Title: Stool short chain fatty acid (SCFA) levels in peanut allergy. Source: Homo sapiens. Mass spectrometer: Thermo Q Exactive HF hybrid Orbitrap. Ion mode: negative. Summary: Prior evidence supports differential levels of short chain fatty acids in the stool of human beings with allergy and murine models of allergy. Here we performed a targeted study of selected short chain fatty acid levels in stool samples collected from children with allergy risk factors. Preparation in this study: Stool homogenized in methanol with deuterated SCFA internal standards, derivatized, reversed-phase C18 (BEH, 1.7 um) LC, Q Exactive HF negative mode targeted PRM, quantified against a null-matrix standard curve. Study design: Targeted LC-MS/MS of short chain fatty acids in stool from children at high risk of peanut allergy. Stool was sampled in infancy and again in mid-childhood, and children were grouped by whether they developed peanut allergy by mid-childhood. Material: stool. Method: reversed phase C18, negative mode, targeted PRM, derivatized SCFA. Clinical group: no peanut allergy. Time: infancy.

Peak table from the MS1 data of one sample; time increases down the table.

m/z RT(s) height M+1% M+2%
334.881 312 6.4e3 - -
160.915 312 5.8e3 - -
154.014 312 5.5e3 - -
363.889 312 5.9e3 - -
274.961 312 5.7e3 - -
155.873 313 5.4e3 - -
199.899 313 1.3e4 - -
181.017 313 9.9e3 - -
395.962 313 6.1e3 - -
270.949 313 5.4e3 - -
237.956 313 5.0e3 - -
366.931 313 9.0e3 - -
215.926 313 6.5e3 - -
300.920 313 5.9e3 - -
317.893 313 5.6e3 - -
483.855 313 5.6e3 - -
357.085 314 6.1e3 - -
171.941 314 5.8e3 - -
295.906 314 5.5e3 - -
311.852 314 5.5e3 - -
391.889 314 5.1e3 - -
318.875 314 5.1e3 - -
174.915 314 1.9e4 - -
296.891 314 7.1e3 - -
324.909 314 5.9e3 - -
158.892 314 5.5e3 - -
251.079 314 3.1e4 - -
172.867 314 6.8e3 - -
218.963 314 5.6e3 - -
271.902 314 5.4e3 - -
296.089 315 1.1e4 - -
356.074 315 5.7e3 - -
252.026 315 5.0e3 - -
174.933 315 6.0e3 - -
482.813 315 5.1e3 - -
208.073 315 5.0e3 - -
180.930 315 9.6e3 - -
420.274 315 7.2e3 - -
303.950 315 5.9e3 - -
289.891 315 5.5e3 - -
